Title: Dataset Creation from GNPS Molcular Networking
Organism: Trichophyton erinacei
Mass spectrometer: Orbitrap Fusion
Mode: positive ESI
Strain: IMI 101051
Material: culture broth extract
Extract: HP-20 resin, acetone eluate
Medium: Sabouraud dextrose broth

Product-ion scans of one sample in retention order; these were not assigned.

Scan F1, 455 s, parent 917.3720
large at m/z 383.2170 535.2101 650.2950 707.2911 802.3051 899.3530.
small at m/z 286.1831 478.2071 553.2250 592.1880 632.2881 651.2211 708.5710 745.2090 774.3181 784.3510 801.5021 803.3461 880.2980 881.3521 898.3011 900.3290.

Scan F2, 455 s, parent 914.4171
large at m/z 848.3781 878.3871 879.2810 896.4410 897.4170 898.6880 899.9521.
small at m/z 491.1300 536.4260 597.5811 768.5030 770.2911 786.5960 795.3101 820.2690 840.9830 849.3400 851.9150 856.7300 860.2671 873.0171 905.4991.

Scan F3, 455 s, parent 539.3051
large at m/z 511.2870 521.2921.
small at m/z 194.1261 238.1281 268.2731 272.1801 329.1031 369.1880 399.2001 408.1880 409.1721 410.3371 419.3090 477.2650 493.2821 494.3031 495.2671 503.2270 504.1501 512.2600 522.2380 522.8961.

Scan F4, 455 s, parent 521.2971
large at m/z 408.2391 493.2271 503.2661.
small at m/z 238.1210 268.2201 311.2531 351.2361 379.3110 381.2401 391.2471 392.2010 409.2320 419.2621 436.3040 449.4271 452.3871 476.2310 477.2431 478.2080 492.2740 494.2401 504.1731.

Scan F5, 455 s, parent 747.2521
large at m/z 676.3301 711.2380 719.2421 720.3190 729.3240 730.3671.
small at m/z 249.0901 575.3260 579.0690 614.2801 632.2720 633.2081 634.0730 650.2220 651.1951 665.8541 678.1810 681.3030 701.3071 712.2451 718.4401 731.3491.

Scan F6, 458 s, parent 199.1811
large at m/z 86.0521 136.0951 153.0691 154.0411 171.1201.
small at m/z 67.9850 80.0380 87.1030 114.1030 128.1310 137.0491 142.1431 143.0771 144.0690 154.9881 170.0481 172.1871 181.1771 182.0270.

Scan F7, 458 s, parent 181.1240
large at m/z 86.0601 153.1001.
small at m/z 67.9791 70.0020 113.0671 124.1090 125.0791 136.1121 154.0531.

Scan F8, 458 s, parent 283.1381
large at m/z 211.0601 239.1120 247.1001 265.1060.
small at m/z 167.0930 195.0641 200.1371 212.0061 213.0901 222.0891 223.1121 224.0980 228.1221 235.1471 236.0981 237.1361 238.2191 240.0530 248.0731 253.0821 256.0891 266.0740.

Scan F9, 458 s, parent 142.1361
large at m/z 74.0121.
small at m/z 55.9350 69.0700 85.9550 113.1510 115.0370 117.9390 122.1500 137.0800 138.0700.

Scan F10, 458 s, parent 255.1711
large at m/z 142.0591 169.0100 172.0191 187.0651 199.0950 219.0551 225.1261 228.0821 237.1601 238.1681.
small at m/z 151.0531 157.0820 181.1151 199.9981 209.1580 210.2121 211.0570 212.1111 214.0091 219.8631 226.0450 227.0760.

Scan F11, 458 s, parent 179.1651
large at m/z 80.0181 135.1541 136.1081 151.0920 161.1141.
small at m/z 80.9740 84.0370 122.0570 123.0820 124.0771 137.1121 138.1071 146.0860 148.0351 149.1341 150.1381 152.0191 152.9421 160.0590 162.0920 164.0921 165.1201.

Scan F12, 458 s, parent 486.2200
large at m/z 438.1730 468.1951.
small at m/z 239.1041 323.1441 325.1420 335.0771 343.1651 344.1201 353.2151 371.1841 372.1461 437.3900 439.1630 450.2031 467.0540 469.1951.

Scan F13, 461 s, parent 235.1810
large at m/z 207.1021 208.0821 217.1351 218.0310.
small at m/z 121.8790 136.9711 143.0881 150.1441 151.0951 159.1041 167.0051 168.0620 172.1331 175.0211 177.9440 179.0840 190.1020 194.9980 206.1071 209.0530 219.0581 220.2000.

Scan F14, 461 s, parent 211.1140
large at m/z 169.1021 193.0611 205.0751.
small at m/z 115.8710 155.1110 167.0380 168.0580 170.0781 171.0720 183.2271 194.1281 195.0221 195.8550 206.0870 207.0861.

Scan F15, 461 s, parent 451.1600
large at m/z 304.1860 332.1771 352.1660 423.1770 424.1410.
small at m/z 165.9790 177.1720 205.0570 247.1981 259.1511 286.1731 305.1871 324.1410 333.1991 353.0921 359.1721 380.1091 387.1740 388.0150 422.1611 433.0311 434.2201.

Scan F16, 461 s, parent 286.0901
large at m/z 116.0701 171.1091 173.0771.
small at m/z 116.9661 143.0940 144.0661 172.1161 174.2081 189.0371 201.1751 210.9130 222.0760 257.2890 258.1190 268.2901.

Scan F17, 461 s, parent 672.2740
large at m/z 286.1561 557.2670.
small at m/z 287.0911 371.0680 386.9720 433.2730 434.3061 455.9720 472.0330 483.9330 500.1611 512.2540 529.2841 539.3311 552.2120 586.4450 587.4770 599.1480 637.1390 645.8361 654.3320 663.0570.

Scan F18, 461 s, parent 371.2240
large at m/z 133.0771 177.1281 221.0611 265.1190 283.1801 327.1981 353.1581.
small at m/z 134.0680 175.0850 178.0310 195.1201 219.0851 239.1221 284.1690 309.1481 323.0481 326.1581 328.2080 342.2610 343.1490 352.2451 354.1301.

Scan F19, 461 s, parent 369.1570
large at m/z 267.1111 279.1051 306.0860 321.2031 322.1031 323.1680 324.0961 325.1291 340.1441 341.1561 342.0941 350.2031 351.1920 352.1481.
small at m/z 211.2140 223.1421 265.1580 268.1521 270.1070 338.0690 339.0831 353.1671.

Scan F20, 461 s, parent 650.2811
large at m/z 286.1701 325.0691 383.1601 440.1831 535.1650 553.2731 554.1891 563.2001.
small at m/z 250.1241 268.0531 284.1660 287.1931 326.0351 365.0840 384.1121 403.1150 438.3520 441.1241 536.0840 547.2950 564.2170 632.4590.

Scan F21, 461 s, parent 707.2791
large at m/z 383.1410 384.1700 422.1691 553.2510 592.2610.
small at m/z 250.1430 286.1041 325.2361 423.3470 438.2921 440.2530 441.4550 456.0640 535.1890 536.0840 554.2731 593.2751 610.1190 650.2320 651.2110 671.5261 689.1481.

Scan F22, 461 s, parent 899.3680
large at m/z 383.1810 517.2020 518.0480 650.2930 784.2961 785.2401 862.3630 880.3420 881.2811 882.2761.
small at m/z 489.2341 535.2680 614.2090 651.4611 756.1581 832.4351 834.7640 863.3420 864.2850 867.3181 874.8450 890.8030.

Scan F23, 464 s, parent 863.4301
large at m/z 579.3090 770.0251 777.9510 796.2941 826.3040 827.2601 828.1750 844.2510 845.1591 846.1741 854.0171 855.1880.
small at m/z 535.5681 561.3530 650.2220 693.2530 695.4270 698.4611 715.2801 718.3391 773.9081 808.0851.

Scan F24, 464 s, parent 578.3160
large at m/z 465.1310 534.2160 535.2510 550.2311 551.2250 560.2651 561.2460.
small at m/z 325.2140 368.2621 408.2111 419.3021 421.3581 436.2081 437.3350 447.1310 466.2401 476.2831 503.4170 505.2400 521.2961 532.3560 533.2010.

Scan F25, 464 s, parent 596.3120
large at m/z 578.2640.
small at m/z 268.1731 330.0980 386.2310 396.1280 397.4850 465.2471 477.0990 481.3340 483.3390 495.3191 499.2800 515.2490 521.1880 534.2390 550.4010 552.3210 560.2281 568.2491 569.3120 579.2260 579.9560.

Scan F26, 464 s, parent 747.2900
large at m/z 575.2250 650.1981 711.1940 712.3041 719.2661 720.2581 729.2930 730.2291.
small at m/z 576.1331 589.4310 632.1900 633.2260 652.3230 676.1581 681.2600 682.2911 683.2501 698.8190 703.1760 723.9951 731.3381 738.4131.

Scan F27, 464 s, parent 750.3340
large at m/z 580.8121 637.3190 679.1091 702.5861 713.2531 720.2631 727.1630 731.3080 732.2900 733.2610 740.6241.
small at m/z 311.1920 521.2300 622.2930 650.1470 660.2870 661.5441 668.8260 675.4310 703.4310 706.5000 725.5881.

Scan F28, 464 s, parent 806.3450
large at m/z 522.2211 618.4341 763.4200 769.2411 770.3130 787.2521 788.3940 789.2400 796.9670.
small at m/z 464.0990 539.4410 589.9540 661.3540 690.1611 719.5790 730.3440 753.2440 762.3281 768.3431 771.2560 790.7371 793.3230.

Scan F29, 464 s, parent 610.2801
large at m/z 286.0831 343.1151.
small at m/z 189.0891 222.0580 268.1371 287.0140 326.1701 335.1250 340.2610 344.1690 349.1710 394.1810 395.4341 422.1920 423.1441 498.1370 526.2810 548.0920 555.5580 575.1010 592.1180 593.1640.

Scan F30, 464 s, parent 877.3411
large at m/z 730.2841 849.3560.
small at m/z 290.1831 378.2431 387.1551 388.2841 406.1901 407.1481 415.2041 463.2021 464.1730 560.2000 640.2340 702.3160 731.3101 831.3610 848.4421 850.3460 851.2401 859.4001 860.3911.

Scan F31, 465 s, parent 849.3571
large at m/z 387.1620 463.2581 612.2501 730.2930 731.2781.
small at m/z 378.2570 388.1600 406.1771 407.1390 464.1981 532.2751 560.2950 561.2260 613.1851 639.4001 673.1721 674.2731 702.3060 703.2501 821.2720 831.4141 832.5220.

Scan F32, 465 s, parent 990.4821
large at m/z 712.2040 859.3120 915.2941 953.7181 955.0820 963.4211 971.5291 972.3480 973.2521 980.6791.
small at m/z 803.2321 834.2680 874.3840 916.4861 946.4081 954.4180 957.2380 959.3990 961.5181 966.8691 968.0121 973.9090.

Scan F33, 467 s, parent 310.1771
large at m/z 275.0871 292.1310 293.1150.
small at m/z 152.0551 154.0691 157.0790 159.0511 163.0691 171.0440 199.0320 249.1071 250.0190 267.1261 267.9940 276.1271 281.1891 294.1571.

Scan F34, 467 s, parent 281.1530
large at m/z 130.1071 150.0771 152.0601 263.0861.
small at m/z 94.0410 122.1370 131.0710 132.1131 151.0421 153.1011 163.9451 249.1130 264.0600 266.0630 275.2061 276.1271 277.2071.

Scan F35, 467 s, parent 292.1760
large at m/z 275.1371.
small at m/z 130.0361 161.1201 163.0911 164.1001 170.0251 175.0570 176.0911 176.9530 199.0680 247.1841 248.1000 249.0781 250.1601 263.1611 264.0950 265.0481 274.2641 276.0310 277.0840 278.0360.

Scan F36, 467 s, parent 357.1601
large at m/z 164.0731 244.0761 311.1741 312.1841.
small at m/z 108.0141 115.0940 117.0571 122.1531 135.0810 135.9731 141.0361 165.1291 166.1621 198.0551 199.1521 210.1121 211.1460 245.0601 260.0571 289.1411 301.0811 339.1890.

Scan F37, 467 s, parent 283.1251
large at m/z 211.1071 235.1681 239.1001 247.1191 265.1041.
small at m/z 167.0411 195.0941 212.0591 213.0291 222.1341 223.1600 224.1231 236.1100 237.1331 240.0560 240.7800 248.0991 253.0701 266.0511.

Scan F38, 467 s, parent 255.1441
large at m/z 169.1070 187.0101 199.0991 212.1291 219.1461 225.1021 237.2031.
small at m/z 135.9670 151.0530 156.9400 163.0960 181.0630 186.1300 188.8290 195.1621 196.0211 200.2030 208.2551 226.2291 228.2461 236.0980 238.0860.

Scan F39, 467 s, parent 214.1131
large at m/z 154.0931 168.0601.
small at m/z 155.0371 169.0651 170.1531 172.1111 186.0791 196.0971 196.9281.

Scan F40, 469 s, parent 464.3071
large at m/z 436.2400 437.2401.
small at m/z 155.0080 169.0701 183.1181 211.1831 226.1331 254.1150 268.1211 269.1071 292.2360 322.2580 323.2511 339.1620 351.1750 367.2591 377.2001 378.2831 419.2650 420.3241 446.2570 447.2511.

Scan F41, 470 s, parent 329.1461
large at m/z 155.1071 226.1211 254.1170.
small at m/z 127.0871 156.1011 175.0461 227.1680 255.1250 272.2310 283.1081 311.1941 312.0881.

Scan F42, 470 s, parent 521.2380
large at m/z 452.1851 493.2931 503.2191.
small at m/z 311.1631 359.1381 377.1941 379.2811 406.0650 422.1390 436.3121 446.2161 447.2471 453.3051 455.2401 461.2971 475.0981 476.2150 484.2950 494.2210 502.1790 504.2401 512.8391.

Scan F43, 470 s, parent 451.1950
large at m/z 304.2010 332.1211 352.0800 423.1490 424.1740.
small at m/z 166.0430 205.0621 247.0790 286.0301 305.2050 324.0681 325.0900 333.1041 334.2060 353.0600 359.2021 380.1071 387.1681 388.1400 422.2440 433.1241 434.1580.

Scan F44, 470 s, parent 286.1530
large at m/z 116.0741 143.1451 171.1031 173.1261.
small at m/z 117.1380 172.0570 174.1791 189.0651 238.2131 257.0650 258.1290 268.0961.

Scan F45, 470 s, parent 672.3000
large at m/z 286.1301 557.1810.
small at m/z 287.1261 288.1860 359.2140 387.2220 478.4710 500.3320 505.7090 539.1820 554.1021 558.1180 597.7410 600.9340 602.2540 607.1360 613.5900 616.1200 643.5950 651.9720 654.1580 655.2541.

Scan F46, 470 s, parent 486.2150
large at m/z 438.1741 468.2001.
small at m/z 239.0981 323.1171 325.1611 339.1591 343.1741 344.1280 353.1530 371.1771 372.1330 437.4380 439.1540 450.2310 469.2851.

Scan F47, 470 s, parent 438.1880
large at m/z 295.1681 323.1641.
small at m/z 198.1430 291.1051 296.1911 324.0630 341.1291.

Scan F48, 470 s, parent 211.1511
large at m/z 169.1271 193.1391 205.0531 206.0611.
small at m/z 134.1410 164.9621 167.0610 167.9900 170.0791 177.0211 178.0180 182.1290 183.1391 183.9051 185.9450 192.0891 194.0960 203.1651 204.0150 207.0620 207.9830 208.9670.

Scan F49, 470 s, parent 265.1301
large at m/z 167.0271 195.1221 206.1540 211.0761 222.1240 223.0941 235.0620 236.0310 237.0951 238.1291 247.0240 248.0391.
small at m/z 169.0721 193.1680 212.0311 213.0901 219.0740 220.2680 221.1040 224.0611 246.1021 249.1021.

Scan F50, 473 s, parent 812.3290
large at m/z 713.2391 784.3511 785.3450 794.3481 795.3260.
small at m/z 387.2010 415.1931 444.1790 472.0961 495.1830 526.2570 527.1830 571.2170 585.3101 642.1921 695.1750 697.2250 714.3141 715.1600 767.2630 768.4360 796.3541.

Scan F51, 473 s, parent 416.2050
large at m/z 313.1571 341.1711.
small at m/z 171.0281 242.0951 242.9361 246.0411 303.1360 314.1241 342.1490 387.1650 388.2030 398.1641.

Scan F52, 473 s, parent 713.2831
large at m/z 685.2390 695.2911 696.2311.
small at m/z 415.0710 418.3771 438.1170 446.0600 472.0930 498.2271 548.2900 566.2651 567.1771 599.2290 616.0570 639.3431 642.2330 643.0471 667.5281 669.1690 677.3690 686.1561 697.2161.

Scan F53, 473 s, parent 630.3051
large at m/z 517.2371 602.2950 612.3011.
small at m/z 318.1520 403.1750 415.2290 431.1571 446.2330 472.1611 474.2681 483.2891 489.2840 499.1421 502.2521 503.2801 518.1520 557.2191 559.2300 585.2751 586.2120 603.2980 613.3240.

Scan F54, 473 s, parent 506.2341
large at m/z 189.0761 318.1561.
small at m/z 143.0290 171.0191 190.1251 261.1660 290.2531 319.1641 336.1530 337.0470 431.1631 432.0571.

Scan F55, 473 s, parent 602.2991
large at m/z 415.2301 429.2701 457.1590 458.0881 517.1750 528.2631 529.2141 557.2361 585.2770 586.2581.
small at m/z 335.2530 344.2440 387.2310 416.2041 430.4141 438.0781 518.2081 531.1741 558.1841 559.2861 584.4371 587.3130.

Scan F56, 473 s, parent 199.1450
large at m/z 86.0431 136.1401 153.1131.
small at m/z 68.0281 87.0661 114.0640 143.1021 154.0751 171.1741 172.1401 179.9581 181.1380 181.8791.

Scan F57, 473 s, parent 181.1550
large at m/z 153.1351.
small at m/z 67.9891 70.0601 113.0440 124.1561 125.1400 136.1731 154.1421 164.1281.

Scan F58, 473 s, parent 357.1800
large at m/z 164.0511 244.1171 311.1481.
small at m/z 108.1391 117.0300 122.0701 135.0880 136.0180 141.1051 165.0271 166.0631 192.0590 198.0721 199.1881 210.1211 211.1791 245.0661 289.1181 301.0691 302.1421 312.1960 339.1831.

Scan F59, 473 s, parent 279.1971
large at m/z 86.1000 166.0460 233.1411.
small at m/z 108.9001 134.9900 149.1160 155.1480 167.1040 168.0280 191.0350 203.0230 219.1170 234.0780 235.0630 236.1650 237.0620 251.0361 252.2061 261.0201 262.0340 263.0040 264.8750.

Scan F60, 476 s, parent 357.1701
large at m/z 164.1051 244.0800 245.0101 311.2350 312.1710.
small at m/z 108.0851 113.0321 117.0071 135.1170 135.9621 141.0911 165.0661 166.0521 198.0861 210.0891 211.0061 243.2051 289.1461 301.1281 313.0231 339.1431.
